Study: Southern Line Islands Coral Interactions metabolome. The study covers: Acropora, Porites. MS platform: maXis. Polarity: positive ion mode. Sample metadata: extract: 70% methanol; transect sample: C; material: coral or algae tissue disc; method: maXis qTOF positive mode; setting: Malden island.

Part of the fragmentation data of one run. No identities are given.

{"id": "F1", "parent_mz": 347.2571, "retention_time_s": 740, "ions": [[76.0437,98],[108.0815,74],[162.9932,91],[165.0912,75],[174.9967,81],[175.0441,74],[193.0874,75],[197.0122,100],[205.0745,66],[218.1510,85],[219.1074,87],[255.1617,66],[278.1211,68],[279.1411,79],[281.1298,77],[287.1351,77],[288.1917,92],[295.1223,68],[326.2801,94],[331.1335,68],[345.1816,72],[347.2538,85]]}

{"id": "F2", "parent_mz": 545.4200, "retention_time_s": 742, "ions": [[108.0558,22],[174.0593,23],[209.0682,22],[219.0291,22],[226.9423,24],[243.9608,27],[254.0732,23],[275.1231,22],[303.2651,24],[320.1944,22],[336.1551,24],[363.2193,21],[388.2779,21],[414.3424,22],[476.3764,24],[515.2446,29],[527.4479,31],[528.4418,32],[543.0976,24],[543.3972,100],[543.4289,91],[543.4922,50]]}

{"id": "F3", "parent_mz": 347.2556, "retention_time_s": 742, "ions": [[105.0686,61],[112.9915,93],[123.0477,86],[147.1111,84],[191.1382,71],[193.0831,64],[211.9878,96],[223.1278,84],[224.1010,68],[241.1401,86],[255.1629,71],[257.1219,100],[261.1203,70],[267.1237,71],[274.1600,80],[275.1396,91],[282.1464,93],[287.1564,84],[289.1430,73],[290.1796,79],[329.2141,73],[331.1925,79]]}

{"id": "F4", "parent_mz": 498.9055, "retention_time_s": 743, "ions": [[137.0954,13],[158.9627,100],[181.0763,17],[226.9510,85],[253.2489,13],[254.2796,30],[258.2825,18],[258.3228,13],[268.2949,20],[270.3206,12],[272.2957,18],[330.1062,12],[341.1761,14],[441.3019,17],[443.2771,16],[478.5439,15],[479.5335,14],[495.5633,20],[495.8141,19],[496.3270,28],[496.5435,82],[497.2778,27]]}

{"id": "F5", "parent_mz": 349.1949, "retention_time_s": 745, "ions": [[96.0147,43],[123.0771,57],[133.0986,51],[161.0922,45],[167.0704,42],[178.0978,54],[181.0789,52],[187.0335,56],[191.0642,48],[205.0819,46],[207.0734,42],[233.1318,48],[261.1531,54],[263.1931,50],[289.1404,50],[289.1844,46],[291.1542,42],[292.1222,48],[292.1773,44],[330.2848,42],[347.1552,59],[347.2039,100]]}

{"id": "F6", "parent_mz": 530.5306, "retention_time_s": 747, "ions": [[123.1186,56],[206.0435,58],[263.1236,67],[263.1575,56],[263.2414,58],[275.1282,62],[320.2201,56],[341.1260,58],[377.1918,55],[419.1337,56],[426.2291,55],[443.3785,100],[454.5184,55],[470.3281,57],[471.3214,55],[472.3799,80],[473.3328,65],[487.3176,75],[496.3214,57],[496.8315,55],[511.3903,70],[528.4117,82]]}

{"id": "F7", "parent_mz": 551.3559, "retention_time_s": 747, "ions": [[113.1335,19],[186.1213,21],[195.0951,26],[237.1976,19],[256.2698,29],[280.1680,19],[282.3147,28],[284.2974,33],[295.1499,19],[371.3216,18],[465.4975,20],[492.5524,36],[493.5603,29],[504.2812,19],[535.3942,21],[536.7306,19],[548.4693,27],[548.5836,19],[549.3522,49],[549.3920,25],[549.4079,42],[551.3494,100]]}

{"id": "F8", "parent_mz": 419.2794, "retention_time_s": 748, "ions": [[116.1059,18],[151.0408,15],[170.0964,17],[187.0742,16],[219.1003,17],[251.1480,16],[255.1698,15],[273.1544,16],[291.2288,15],[315.1790,15],[317.2033,15],[357.2424,21],[361.2326,28],[363.1783,18],[363.2558,18],[401.2971,22],[415.3040,15],[416.2838,15],[417.2205,30],[417.2512,41],[417.2932,31],[419.2741,100]]}

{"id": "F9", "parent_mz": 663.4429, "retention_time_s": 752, "ions": [[123.1169,66],[157.0963,62],[165.1574,76],[193.0828,66],[226.9488,72],[279.1566,75],[323.1736,75],[326.9991,66],[389.2956,86],[393.1943,68],[411.2395,64],[430.4366,63],[430.9033,68],[433.2159,63],[452.2699,68],[485.2563,63],[511.2844,64],[524.5694,63],[527.0110,66],[594.3372,83],[660.4083,63],[660.5202,100]]}

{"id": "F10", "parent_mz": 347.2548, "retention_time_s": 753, "ions": [[109.0872,57],[123.0417,49],[135.0395,58],[136.1125,71],[193.0899,68],[193.1203,59],[201.1456,50],[203.1066,55],[214.1273,58],[219.0659,43],[277.1391,49],[281.0894,68],[291.1417,55],[293.1693,51],[303.1909,66],[314.3258,46],[317.1834,63],[329.2740,49],[345.1277,54],[345.1585,84],[345.1998,92],[347.2590,100]]}

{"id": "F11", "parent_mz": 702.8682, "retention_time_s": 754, "ions": [[100.0865,9],[152.1048,10],[215.1348,16],[226.9541,56],[227.8152,13],[227.9534,13],[237.1158,13],[294.9378,26],[362.9265,50],[427.1310,9],[430.9138,100],[459.2721,10],[474.9684,10],[498.8979,18],[499.9053,10],[503.3136,9],[566.8947,12],[634.8718,12],[699.4606,10],[699.5104,11],[699.6194,13],[700.6281,22]]}

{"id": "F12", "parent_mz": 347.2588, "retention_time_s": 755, "ions": [[107.9649,55],[161.1299,43],[164.9239,50],[175.0720,43],[193.1193,59],[206.0462,57],[215.0359,49],[235.1320,45],[239.1202,54],[243.1256,46],[249.1678,52],[260.2338,55],[271.1467,63],[277.1808,56],[285.1368,44],[289.1604,46],[291.1501,74],[291.2252,51],[304.2160,57],[329.1930,52],[345.2023,59],[347.2564,100]]}

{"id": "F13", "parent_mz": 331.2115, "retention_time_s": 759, "ions": [[133.1038,7],[134.0953,6],[136.1172,6],[145.0865,5],[152.1123,6],[171.8070,5],[173.0981,6],[197.0763,5],[210.9010,5],[213.1151,8],[233.1120,6],[240.2605,5],[241.0984,6],[252.7668,6],[263.1200,5],[273.1741,5],[274.1661,8],[275.0986,5],[275.1349,6],[285.1820,6],[329.1936,11],[331.2084,100]]}

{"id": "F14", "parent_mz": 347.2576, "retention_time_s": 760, "ions": [[95.0852,64],[122.0922,75],[133.1038,85],[136.0777,95],[155.1417,80],[161.0550,60],[170.0583,64],[181.0859,64],[183.0598,62],[191.0103,95],[191.1423,75],[192.0625,75],[199.8325,75],[263.1200,62],[279.0510,98],[287.1550,85],[288.1475,67],[289.1381,100],[290.1375,67],[309.2092,73],[316.3051,67],[330.3260,82]]}

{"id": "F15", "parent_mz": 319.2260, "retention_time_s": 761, "ions": [[88.0175,39],[105.0835,56],[123.0484,51],[143.0700,60],[165.0883,37],[184.9793,43],[185.9849,63],[193.0870,31],[203.0980,38],[233.0753,47],[233.1270,48],[236.1422,41],[240.1226,43],[249.1249,35],[251.0953,39],[261.1443,100],[272.0861,35],[277.1290,50],[302.1346,41],[303.1422,34],[317.2062,49],[319.2245,36]]}

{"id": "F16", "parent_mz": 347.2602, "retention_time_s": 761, "ions": [[119.0044,63],[147.1144,78],[160.9134,66],[193.0799,71],[195.1029,76],[231.1044,81],[233.0753,61],[253.1464,93],[257.1490,69],[273.1728,80],[277.1018,61],[281.1526,64],[287.1514,58],[289.1390,100],[290.2152,58],[291.1569,80],[291.2299,63],[319.1821,75],[329.2233,75],[330.2715,58],[345.1390,75],[345.1691,64]]}

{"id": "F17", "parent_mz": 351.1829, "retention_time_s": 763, "ions": [[107.0881,38],[110.9993,30],[121.0954,47],[148.1127,40],[150.0203,32],[188.0149,33],[196.1045,31],[215.1327,37],[218.1912,38],[223.1107,35],[236.1110,30],[237.1091,33],[249.1432,31],[275.1572,39],[277.1748,32],[281.1720,32],[291.1904,37],[291.1994,48],[295.1244,37],[324.1360,35],[348.2285,46],[349.1802,100]]}

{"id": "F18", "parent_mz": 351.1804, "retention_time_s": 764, "ions": [[125.0939,20],[149.1362,18],[150.0441,17],[150.0929,16],[153.0874,16],[163.0710,20],[194.0495,18],[220.8918,18],[223.1006,16],[225.0674,16],[233.1104,16],[235.1326,17],[237.1175,19],[246.2230,14],[249.1101,22],[261.1010,18],[277.1572,14],[280.0974,18],[291.1503,16],[298.1743,16],[349.1810,100],[349.2379,16]]}

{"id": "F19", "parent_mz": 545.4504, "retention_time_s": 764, "ions": [[121.0622,30],[140.0759,28],[165.0464,27],[166.0605,27],[195.0962,34],[205.0428,26],[215.1320,28],[239.1015,26],[249.1235,29],[266.2869,27],[296.1055,28],[331.1925,28],[336.1807,27],[401.2604,28],[446.2556,26],[455.2943,29],[485.4168,27],[527.4452,32],[528.5212,27],[542.3301,27],[543.4324,88],[545.4561,100]]}

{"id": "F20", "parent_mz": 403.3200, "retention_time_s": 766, "ions": [[46.0497,40],[172.1104,33],[186.1058,34],[188.9837,33],[190.0934,40],[203.0268,46],[203.1019,36],[233.1160,45],[251.1471,36],[257.1503,39],[271.0871,36],[279.1952,37],[287.1490,35],[290.2099,33],[299.1786,34],[332.2265,35],[345.2380,36],[346.2246,36],[401.2227,40],[401.2616,73],[401.3034,52],[403.3174,100]]}

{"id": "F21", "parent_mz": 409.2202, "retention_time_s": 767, "ions": [[123.0822,37],[163.1488,48],[167.0693,43],[179.1036,33],[181.0853,33],[195.0650,33],[195.1067,39],[207.0952,33],[223.0946,45],[225.1476,36],[235.1295,68],[251.1278,61],[253.1211,38],[261.1576,39],[278.1951,35],[279.1719,43],[291.2722,38],[343.2314,36],[352.1904,45],[375.2202,33],[407.1646,48],[407.2335,100]]}

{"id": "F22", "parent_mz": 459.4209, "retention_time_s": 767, "ions": [[133.1158,62],[149.0941,47],[191.0413,46],[201.2002,47],[212.0742,50],[227.0869,58],[263.1565,48],[314.2047,58],[344.2683,46],[345.2342,49],[387.2923,52],[389.2462,100],[391.2499,74],[401.2512,48],[401.2768,70],[403.2114,52],[429.2172,49],[443.2863,85],[443.3469,46],[457.2560,68],[457.2881,49],[457.3544,57]]}

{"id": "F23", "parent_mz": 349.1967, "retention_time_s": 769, "ions": [[123.0795,37],[135.0349,35],[160.9590,34],[163.0743,34],[171.1137,49],[193.0826,36],[205.0828,39],[209.0897,47],[213.0105,42],[235.1372,34],[237.1037,35],[243.1393,37],[253.1082,33],[261.1220,29],[275.1085,29],[291.1587,81],[292.1003,32],[329.1839,29],[331.1911,29],[347.1827,34],[347.2049,100],[349.1982,40]]}

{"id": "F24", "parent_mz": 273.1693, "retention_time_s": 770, "ions": [[98.0973,50],[133.0760,33],[135.0533,33],[135.1203,37],[137.0964,26],[137.1360,47],[158.9601,23],[161.0977,35],[161.1305,28],[163.1250,37],[176.1435,28],[179.1411,43],[218.1593,33],[256.1700,44],[271.1446,30],[273.1689,100]]}

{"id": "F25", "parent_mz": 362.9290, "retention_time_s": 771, "ions": [[90.9791,10],[99.9452,9],[121.0672,9],[137.0637,13],[158.9632,43],[205.1567,15],[211.0742,10],[226.9506,28],[235.2681,11],[243.1263,11],[273.1495,13],[289.1751,9],[294.1786,9],[303.1178,9],[303.2325,9],[304.1826,9],[305.2102,16],[331.0820,9],[345.2309,12],[360.2566,14],[361.2275,68],[361.2700,100]]}

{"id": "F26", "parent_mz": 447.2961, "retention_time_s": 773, "ions": [[181.0877,6],[197.0726,6],[235.1334,8],[236.0434,6],[261.1420,7],[263.0800,6],[263.1219,6],[266.1363,6],[277.1479,7],[291.2016,6],[321.1289,6],[333.1676,6],[359.2553,7],[379.1790,6],[389.1910,6],[389.2432,7],[412.7446,6],[418.2540,6],[445.2679,13],[445.3329,16],[445.3624,28],[447.2921,100]]}

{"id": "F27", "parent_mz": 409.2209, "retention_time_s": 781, "ions": [[122.0958,29],[123.0855,37],[134.9948,30],[173.0892,34],[181.0847,50],[191.1108,31],[236.1011,30],[249.1738,35],[251.1161,28],[258.0995,29],[265.1108,38],[293.1437,38],[305.1781,29],[319.1377,34],[321.1854,38],[336.2502,30],[343.1060,34],[343.2240,37],[349.2702,32],[363.2840,34],[407.2328,100],[407.2692,29]]}

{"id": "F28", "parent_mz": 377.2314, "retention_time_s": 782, "ions": [[106.9498,25],[107.9649,33],[109.1011,28],[111.0032,27],[123.0434,23],[179.0677,28],[180.1086,28],[204.0966,24],[237.1483,24],[251.1225,25],[281.0878,23],[291.1513,26],[291.2250,23],[306.1804,28],[317.1357,26],[320.1947,27],[335.0871,27],[361.2001,25],[361.2347,31],[375.0545,24],[375.1964,59],[375.2392,100]]}

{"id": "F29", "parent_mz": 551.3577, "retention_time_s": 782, "ions": [[135.1174,23],[158.9651,21],[226.9498,23],[251.1666,21],[254.2826,69],[266.2756,40],[282.3091,30],[282.3473,25],[284.2903,33],[311.1633,23],[315.1044,25],[356.1534,22],[464.5227,36],[485.1747,23],[487.2926,32],[493.5599,22],[508.5405,98],[509.5602,33],[510.5605,29],[549.3688,35],[549.5643,23],[551.3498,100]]}

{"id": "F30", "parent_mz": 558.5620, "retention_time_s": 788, "ions": [[135.0087,23],[137.0571,19],[158.9596,45],[180.8919,18],[181.0740,25],[193.0832,18],[216.9218,24],[217.1305,18],[218.9237,34],[226.9481,100],[251.1224,27],[289.8984,18],[317.1320,19],[415.3521,18],[441.3082,21],[501.4462,18],[513.4454,21],[534.2794,19],[556.3304,19],[556.5176,24],[556.8530,19],[558.5557,26]]}
